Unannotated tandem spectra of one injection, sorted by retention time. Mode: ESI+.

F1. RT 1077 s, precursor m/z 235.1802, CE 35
"86.033","100"
"87.089","5"

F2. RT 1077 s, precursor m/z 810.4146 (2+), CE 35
"665.781","13"
"666.406","9"
"679.808","48"
"680.528","49"
"722.364","15"
"723.167","9"
"727.980","9"
"736.376","100"
"737.131","76"
"788.062","28"
"793.186","11"
"994.378","8"
"1065.455","13"
"1066.395","7"
"1164.437","32"
"1165.497","19"
"1221.462","14"
"1222.558","8"

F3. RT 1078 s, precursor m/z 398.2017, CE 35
"162.794","7"
"201.080","5"
"216.909","4"
"218.935","4"
"230.937","4"
"240.853","7"
"249.097","4"
"258.890","32"
"276.952","7"
"295.054","100"
"312.118","6"
"312.870","16"

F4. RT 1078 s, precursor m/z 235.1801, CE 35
"86.001","100"
"87.040","6"

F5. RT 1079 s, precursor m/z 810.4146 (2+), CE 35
"666.072","21"
"679.792","44"
"680.515","42"
"722.627","19"
"727.722","7"
"736.344","100"
"737.046","72"
"787.783","14"
"788.563","16"
"793.527","12"
"994.426","5"
"1065.394","12"
"1066.408","7"
"1164.507","31"
"1165.492","16"
"1166.537","5"
"1221.547","13"
"1222.555","8"

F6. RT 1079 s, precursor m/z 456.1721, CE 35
"180.021","100"

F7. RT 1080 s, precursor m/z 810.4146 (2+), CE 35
"665.896","15"
"666.675","14"
"679.785","53"
"680.518","46"
"722.405","13"
"723.042","13"
"727.686","8"
"736.370","100"
"737.060","80"
"788.066","26"
"793.138","10"
"994.405","7"
"1065.383","14"
"1066.424","7"
"1164.484","33"
"1165.467","18"
"1221.494","16"
"1222.519","8"

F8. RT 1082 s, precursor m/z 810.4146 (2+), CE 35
"666.042","12"
"680.055","47"
"681.016","4"
"722.515","9"
"723.436","3"
"727.765","5"
"736.647","100"
"788.121","13"
"793.389","8"
"994.361","4"
"1065.410","7"
"1066.462","5"
"1164.517","17"
"1165.499","8"
"1166.470","3"
"1221.481","7"
"1222.450","5"

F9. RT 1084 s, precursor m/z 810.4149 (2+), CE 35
"666.044","12"
"679.557","6"
"680.239","55"
"722.630","14"
"727.561","4"
"736.000","4"
"736.626","100"
"737.503","10"
"787.833","8"
"788.574","9"
"793.214","5"
"994.376","3"
"1065.464","8"
"1066.513","4"
"1164.456","20"
"1165.529","11"
"1221.458","9"
"1222.537","5"

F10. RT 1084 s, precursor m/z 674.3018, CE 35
"223.138","5"
"285.109","17"
"297.112","3"
"313.087","50"
"330.961","60"
"440.230","9"
"441.149","6"
"458.765","44"
"476.361","11"
"476.971","24"
"493.589","8"
"494.195","11"
"494.872","100"
"510.728","39"
"638.422","7"
"656.257","18"
"656.933","31"
"665.219","3"

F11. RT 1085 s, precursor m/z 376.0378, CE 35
"307.994","100"
"308.991","4"

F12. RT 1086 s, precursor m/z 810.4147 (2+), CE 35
"665.860","10"
"666.546","8"
"679.815","31"
"680.499","29"
"722.476","8"
"723.154","8"
"727.685","5"
"736.586","100"
"737.492","10"
"787.838","10"
"788.542","9"
"793.696","8"
"1065.403","9"
"1066.377","5"
"1164.466","20"
"1165.545","12"
"1221.513","8"
"1222.486","5"

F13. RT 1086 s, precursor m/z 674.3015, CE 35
"223.164","3"
"267.118","5"
"285.101","14"
"313.124","39"
"330.332","8"
"331.030","41"
"440.919","3"
"476.580","20"
"477.218","5"
"492.750","8"
"494.769","100"
"510.291","14"
"510.922","21"
"638.576","4"
"655.335","4"
"656.348","20"
"657.017","12"

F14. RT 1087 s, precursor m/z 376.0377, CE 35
"307.953","100"
"308.977","7"

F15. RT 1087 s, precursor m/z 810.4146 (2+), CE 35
"665.845","12"
"666.526","10"
"679.984","79"
"681.030","13"
"722.391","14"
"723.032","12"
"727.718","8"
"736.322","100"
"737.052","69"
"788.084","24"
"793.698","10"
"994.374","7"
"1065.397","12"
"1164.502","32"
"1165.478","17"
"1166.523","7"
"1221.449","13"
"1222.521","8"

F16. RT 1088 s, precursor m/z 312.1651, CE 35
"114.083","7"
"176.858","5"
"192.226","3"
"204.001","12"
"205.913","5"
"210.060","11"
"211.065","3"
"215.203","5"
"246.047","39"
"247.150","5"
"248.091","18"
"249.107","6"
"270.015","19"
"283.995","100"
"294.269","4"

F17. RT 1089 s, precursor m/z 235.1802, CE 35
"86.016","100"
"87.071","5"

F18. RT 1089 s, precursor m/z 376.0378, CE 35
"307.962","100"
"308.951","5"

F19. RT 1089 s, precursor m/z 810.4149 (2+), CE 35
"665.835","13"
"666.532","9"
"680.017","78"
"680.922","11"
"722.637","18"
"727.680","7"
"736.337","100"
"737.156","68"
"788.085","25"
"793.128","8"
"793.865","6"
"994.323","8"
"1065.497","12"
"1066.506","6"
"1164.445","29"
"1165.532","19"
"1221.483","13"
"1222.433","9"

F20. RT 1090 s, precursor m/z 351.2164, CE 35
"287.231","5"
"305.104","6"
"333.105","100"

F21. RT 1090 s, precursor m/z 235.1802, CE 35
"86.049","100"
"87.029","5"

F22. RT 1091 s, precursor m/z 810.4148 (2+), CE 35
"666.191","26"
"679.805","47"
"680.478","47"
"722.732","24"
"727.485","5"
"728.104","8"
"736.385","100"
"737.043","79"
"788.051","24"
"788.930","4"
"793.727","13"
"994.389","8"
"1065.470","13"
"1066.453","6"
"1164.439","32"
"1165.511","19"
"1221.493","13"
"1222.545","8"

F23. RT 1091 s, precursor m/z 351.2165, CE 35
"287.188","5"
"305.114","5"
"333.071","100"

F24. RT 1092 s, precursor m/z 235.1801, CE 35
"86.006","100"
"87.048","6"

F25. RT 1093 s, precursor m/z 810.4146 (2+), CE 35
"665.842","10"
"666.589","11"
"680.048","80"
"680.892","11"
"722.341","14"
"723.046","10"
"727.644","9"
"736.286","100"
"737.019","90"
"787.831","15"
"788.488","19"
"793.229","11"
"994.302","7"
"1065.426","14"
"1164.490","32"
"1165.480","18"
"1221.459","14"
"1222.439","9"

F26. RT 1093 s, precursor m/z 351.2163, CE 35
"287.193","5"
"305.086","5"
"333.036","100"

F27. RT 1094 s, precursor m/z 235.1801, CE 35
"86.018","100"
"87.141","4"

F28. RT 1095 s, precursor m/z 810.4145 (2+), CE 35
"665.824","11"
"666.499","13"
"679.759","48"
"680.533","47"
"722.328","10"
"723.129","15"
"728.125","8"
"736.346","100"
"737.023","79"
"788.057","28"
"793.583","10"
"994.409","9"
"1065.488","13"
"1066.496","6"
"1164.448","30"
"1165.506","20"
"1221.483","14"
"1222.510","9"

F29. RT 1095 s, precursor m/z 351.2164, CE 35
"287.167","5"
"305.148","6"
"315.255","3"
"333.054","100"

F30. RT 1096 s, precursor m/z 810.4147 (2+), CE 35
"666.060","20"
"680.070","80"
"681.049","8"
"722.574","20"
"727.688","4"
"736.376","100"
"737.026","73"
"787.878","15"
"788.687","12"
"793.742","10"
"994.372","8"
"1065.404","11"
"1066.503","7"
"1164.531","34"
"1165.506","16"
"1166.377","7"
"1221.504","12"
"1222.567","9"

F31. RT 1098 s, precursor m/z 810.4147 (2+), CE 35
"666.053","25"
"679.799","51"
"680.486","61"
"722.605","25"
"727.725","9"
"736.349","100"
"736.964","100"
"787.811","19"
"788.424","16"
"793.203","14"
"994.426","10"
"1065.322","17"
"1066.504","8"
"1164.484","36"
"1165.459","20"
"1166.448","7"
"1221.481","16"
"1222.515","9"

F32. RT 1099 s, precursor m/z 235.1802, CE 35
"86.039","100"
"87.051","6"

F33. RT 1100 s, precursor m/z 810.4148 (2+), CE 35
"666.029","13"
"679.861","31"
"680.544","21"
"722.654","12"
"728.121","5"
"736.657","100"
"787.773","9"
"788.520","9"
"793.100","5"
"793.896","4"
"994.487","4"
"1065.510","9"
"1066.480","4"
"1164.465","16"
"1165.525","10"
"1221.491","9"
"1222.485","6"

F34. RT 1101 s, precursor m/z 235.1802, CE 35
"86.065","100"
"87.140","4"

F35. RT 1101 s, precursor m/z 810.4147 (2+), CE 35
"665.827","8"
"666.582","10"
"679.813","32"
"680.497","30"
"722.624","13"
"728.070","5"
"736.599","100"
"737.476","11"
"787.781","7"
"788.545","9"
"793.427","8"
"994.397","5"
"1065.394","9"
"1066.464","4"
"1164.519","18"
"1165.503","11"
"1221.512","10"
"1222.539","6"

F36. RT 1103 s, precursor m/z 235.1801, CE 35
"86.045","100"
"87.047","5"

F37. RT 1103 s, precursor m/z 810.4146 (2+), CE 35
"665.838","8"
"666.547","7"
"680.014","55"
"680.919","9"
"722.348","7"
"723.113","8"
"727.765","5"
"736.519","100"
"737.403","14"
"787.885","12"
"788.558","10"
"793.675","7"
"1065.417","9"
"1066.410","5"
"1164.489","21"
"1165.530","13"
"1221.510","9"
"1222.511","8"

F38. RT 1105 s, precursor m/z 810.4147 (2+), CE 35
"666.163","23"
"679.802","45"
"680.520","48"
"722.613","23"
"736.379","100"
"737.044","78"
"787.806","13"
"788.513","16"
"792.905","7"
"793.707","8"
"994.361","7"
"1065.355","15"
"1066.379","9"
"1164.486","29"
"1165.467","17"
"1166.574","6"
"1221.457","15"
"1222.527","11"

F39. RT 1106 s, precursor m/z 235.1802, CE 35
"86.073","100"
"87.108","5"

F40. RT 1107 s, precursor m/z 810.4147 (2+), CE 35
"665.816","8"
"666.514","8"
"680.059","55"
"680.968","5"
"722.669","15"
"727.720","5"
"736.562","100"
"737.419","14"
"788.156","17"
"793.079","9"
"994.469","4"
"1065.432","8"
"1066.454","5"
"1164.429","21"
"1165.515","11"
"1166.534","4"
"1221.487","9"
"1222.512","6"

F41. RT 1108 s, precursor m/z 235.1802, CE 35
"86.061","100"
"87.093","5"

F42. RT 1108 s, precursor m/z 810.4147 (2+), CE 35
"665.780","8"
"666.543","8"
"679.832","35"
"680.581","23"
"722.377","7"
"723.164","8"
"736.516","100"
"737.444","13"
"787.865","9"
"788.558","11"
"793.151","7"
"994.365","5"
"1065.386","8"
"1066.394","4"
"1164.410","17"
"1165.496","13"
"1221.495","8"
"1222.589","7"

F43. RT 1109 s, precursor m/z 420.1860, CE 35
"127.016","5"
"133.065","7"
"145.020","13"
"157.162","5"
"163.045","11"
"187.070","8"
"205.040","12"
"216.948","17"
"222.875","7"
"235.053","5"
"241.021","12"
"252.974","14"
"259.010","39"
"270.723","27"
"276.943","21"
"288.044","6"
"294.310","18"
"294.982","100"

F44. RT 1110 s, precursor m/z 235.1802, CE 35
"86.013","100"
"87.052","6"

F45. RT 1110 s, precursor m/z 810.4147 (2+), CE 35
"666.081","19"
"679.781","46"
"680.561","47"
"722.602","20"
"727.889","9"
"736.367","100"
"737.009","64"
"788.058","23"
"793.047","7"
"793.849","8"
"994.359","6"
"1065.403","13"
"1066.415","6"
"1164.465","28"
"1165.530","17"
"1166.583","5"
"1221.478","14"
"1222.491","9"

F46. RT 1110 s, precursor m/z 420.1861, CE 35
"127.096","5"
"133.102","6"
"144.943","13"
"157.157","5"
"163.022","11"
"187.125","5"
"205.101","11"
"217.185","11"
"240.992","12"
"252.886","14"
"258.322","8"
"258.990","38"
"270.165","5"
"270.822","18"
"277.071","15"
"288.004","4"
"294.885","100"
"402.280","5"

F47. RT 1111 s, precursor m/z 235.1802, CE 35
"86.035","100"
"87.077","6"

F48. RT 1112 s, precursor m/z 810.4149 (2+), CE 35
"665.939","15"
"666.608","9"
"679.771","46"
"680.493","44"
"722.450","13"
"723.076","10"
"736.317","100"
"737.059","72"
"787.847","10"
"788.511","14"
"793.245","10"
"994.349","6"
"1065.445","12"
"1066.508","6"
"1164.494","28"
"1165.524","16"
"1221.515","13"
"1222.529","7"

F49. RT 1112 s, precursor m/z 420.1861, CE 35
"132.996","7"
"145.087","14"
"157.065","6"
"163.034","10"
"187.147","7"
"205.019","16"
"216.935","18"
"222.909","6"
"235.028","5"
"240.832","15"
"252.839","16"
"258.795","50"
"270.954","23"
"277.000","17"
"288.073","5"
"294.269","16"
"294.937","100"
"402.741","5"

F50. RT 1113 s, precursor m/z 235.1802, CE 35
"86.063","100"
"87.141","5"

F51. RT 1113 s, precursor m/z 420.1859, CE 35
"133.128","6"
"145.060","12"
"162.839","9"
"187.142","6"
"205.129","11"
"216.932","14"
"222.982","6"
"235.048","5"
"241.146","8"
"252.884","14"
"258.902","42"
"270.243","7"
"270.858","21"
"276.799","18"
"288.082","4"
"294.239","15"
"294.960","100"
"402.662","5"

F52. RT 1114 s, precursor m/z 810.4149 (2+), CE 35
"666.029","18"
"679.938","54"
"722.516","12"
"727.672","6"
"736.474","100"
"787.976","18"
"793.215","8"
"801.635","6"
"994.352","5"
"1065.475","11"
"1164.522","25"
"1165.659","5"
"1221.459","10"

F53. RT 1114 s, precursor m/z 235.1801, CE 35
"86.040","100"
"87.099","5"

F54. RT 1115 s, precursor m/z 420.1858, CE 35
"127.062","4"
"133.114","5"
"145.047","9"
"162.956","8"
"175.017","3"
"187.075","4"
"205.141","11"
"216.979","11"
"234.986","4"
"240.958","11"
"252.203","3"
"252.898","12"
"258.896","39"
"270.086","5"
"270.845","19"
"276.892","15"
"288.117","4"
"294.870","100"

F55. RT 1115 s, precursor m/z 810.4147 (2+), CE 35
"666.008","13"
"679.763","40"
"680.437","11"
"722.569","14"
"727.603","3"
"736.454","100"
"787.975","19"
"793.242","9"
"801.672","6"
"994.435","5"
"1065.409","9"
"1164.468","23"
"1165.442","6"
"1221.571","11"

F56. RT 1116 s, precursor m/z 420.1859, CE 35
"133.011","7"
"145.070","11"
"157.038","5"
"162.972","10"
"187.053","6"
"205.120","14"
"217.005","12"
"222.747","5"
"235.027","5"
"241.173","6"
"252.858","15"
"258.272","7"
"258.919","39"
"270.767","23"
"276.999","14"
"287.941","6"
"294.275","17"
"294.911","100"

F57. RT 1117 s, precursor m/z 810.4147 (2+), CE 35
"665.984","15"
"679.951","55"
"722.361","11"
"722.995","4"
"727.614","4"
"736.476","100"
"787.979","17"
"793.200","10"
"801.641","7"
"994.379","5"
"1065.428","11"
"1164.480","24"
"1165.567","7"
"1221.484","11"
"1222.397","4"

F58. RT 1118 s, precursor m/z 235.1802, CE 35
"86.027","100"
"87.009","5"

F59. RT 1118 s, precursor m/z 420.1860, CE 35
"133.059","5"
"145.090","11"
"163.113","8"
"174.991","4"
"187.109","5"
"205.001","12"
"216.969","14"
"235.014","5"
"240.892","11"
"252.821","15"
"258.247","7"
"258.940","37"
"270.846","22"
"276.952","18"
"287.993","5"
"294.162","15"
"294.900","100"
"384.676","4"

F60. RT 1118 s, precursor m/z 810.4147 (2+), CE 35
"665.812","11"
"666.436","4"
"679.973","60"
"722.491","14"
"727.938","3"
"736.466","100"
"787.995","21"
"792.786","3"
"793.431","8"
"801.731","7"
"994.391","5"
"1065.406","10"
"1164.455","26"
"1165.595","6"
"1221.486","12"
"1222.431","4"

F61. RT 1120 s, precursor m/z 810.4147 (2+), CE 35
"665.821","9"
"666.568","6"
"680.057","55"
"681.086","9"
"722.370","9"
"723.139","6"
"728.013","6"
"736.530","100"
"737.420","13"
"787.883","11"
"788.560","9"
"793.141","7"
"1065.407","8"
"1066.420","5"
"1164.463","19"
"1165.496","12"
"1221.449","8"
"1222.527","6"

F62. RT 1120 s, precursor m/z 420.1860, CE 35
"132.981","8"
"145.022","15"
"157.126","7"
"162.984","15"
"187.053","6"
"205.009","17"
"216.927","19"
"223.005","7"
"234.980","9"
"240.811","16"
"252.775","19"
"258.269","10"
"259.023","49"
"270.901","27"
"276.996","17"
"288.049","7"
"294.325","23"
"295.062","100"

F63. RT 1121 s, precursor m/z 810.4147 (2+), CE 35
"666.220","25"
"679.812","50"
"680.457","43"
"722.559","26"
"728.185","8"
"736.406","100"
"737.013","73"
"787.824","14"
"788.471","9"
"793.143","12"
"994.376","7"
"1065.376","13"
"1066.458","7"
"1164.500","31"
"1165.482","18"
"1166.532","6"
"1221.475","13"
"1222.557","8"

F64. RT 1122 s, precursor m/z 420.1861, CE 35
"133.003","9"
"144.977","11"
"162.954","9"
"187.124","6"
"199.097","5"
"205.046","10"
"216.960","11"
"222.964","5"
"235.172","5"
"240.855","12"
"252.944","13"
"258.146","6"
"259.031","35"
"270.207","7"
"270.943","19"
"277.053","13"
"294.833","100"
"402.415","9"

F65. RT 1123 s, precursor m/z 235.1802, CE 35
"86.034","100"
"87.047","5"

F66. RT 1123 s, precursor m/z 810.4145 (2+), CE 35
"665.996","15"
"679.877","39"
"680.518","24"
"722.373","11"
"723.041","8"
"735.978","4"
"736.581","100"
"737.446","14"
"788.079","18"
"793.094","8"
"794.002","4"
"994.316","4"
"1065.356","10"
"1066.389","6"
"1164.420","22"
"1165.529","11"
"1221.457","9"
"1222.448","5"

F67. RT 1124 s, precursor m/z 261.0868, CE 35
"145.052","24"
"188.090","68"
"200.070","4"
"217.037","100"

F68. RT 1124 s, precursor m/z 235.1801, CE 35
"86.028","100"
"87.144","5"

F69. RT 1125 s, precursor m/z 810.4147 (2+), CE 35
"666.156","24"
"679.785","52"
"680.489","50"
"722.428","14"
"723.101","10"
"727.768","11"
"736.353","100"
"737.025","80"
"787.884","17"
"788.560","16"
"793.223","8"
"994.367","7"
"1065.435","13"
"1066.481","7"
"1164.535","36"
"1165.518","16"
"1221.466","13"
"1222.497","10"

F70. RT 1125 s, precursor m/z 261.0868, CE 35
"145.101","22"
"188.089","67"
"200.147","4"
"217.014","100"

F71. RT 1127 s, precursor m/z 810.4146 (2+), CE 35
"665.898","11"
"666.615","7"
"680.043","52"
"680.970","8"
"722.386","8"
"723.160","7"
"727.599","6"
"736.562","100"
"737.447","14"
"788.167","20"
"793.223","6"
"994.336","4"
"1065.395","10"
"1066.506","4"
"1164.435","19"
"1165.480","11"
"1221.508","8"
"1222.528","6"

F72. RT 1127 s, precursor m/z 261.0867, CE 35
"145.039","24"
"188.062","69"
"200.083","3"
"216.981","100"

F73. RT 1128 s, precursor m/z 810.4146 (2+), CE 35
"665.828","13"
"666.519","9"
"679.807","44"
"680.474","37"
"722.561","21"
"727.587","9"
"736.375","100"
"737.003","72"
"787.810","20"
"788.592","18"
"793.238","13"
"1065.367","11"
"1066.440","8"
"1164.455","27"
"1165.530","17"
"1166.570","7"
"1221.535","12"
"1222.514","11"

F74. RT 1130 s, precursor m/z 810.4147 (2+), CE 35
"666.031","12"
"679.775","28"
"680.381","22"
"681.088","6"
"722.608","14"
"727.735","4"
"735.986","5"
"736.677","100"
"787.846","11"
"788.556","9"
"793.170","8"
"994.412","4"
"1065.437","8"
"1066.454","5"
"1164.455","20"
"1165.565","11"
"1221.489","8"
"1222.534","5"

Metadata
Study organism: Cucurbita maxima
Mass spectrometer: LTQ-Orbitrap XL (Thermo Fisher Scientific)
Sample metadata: organism: Cucurbita maxima; isolate: KDRI2022_SE67_CM0001; treatment: raw; tissue: fruit
Dataset: LC-MS analysis of boiled squash
Accession: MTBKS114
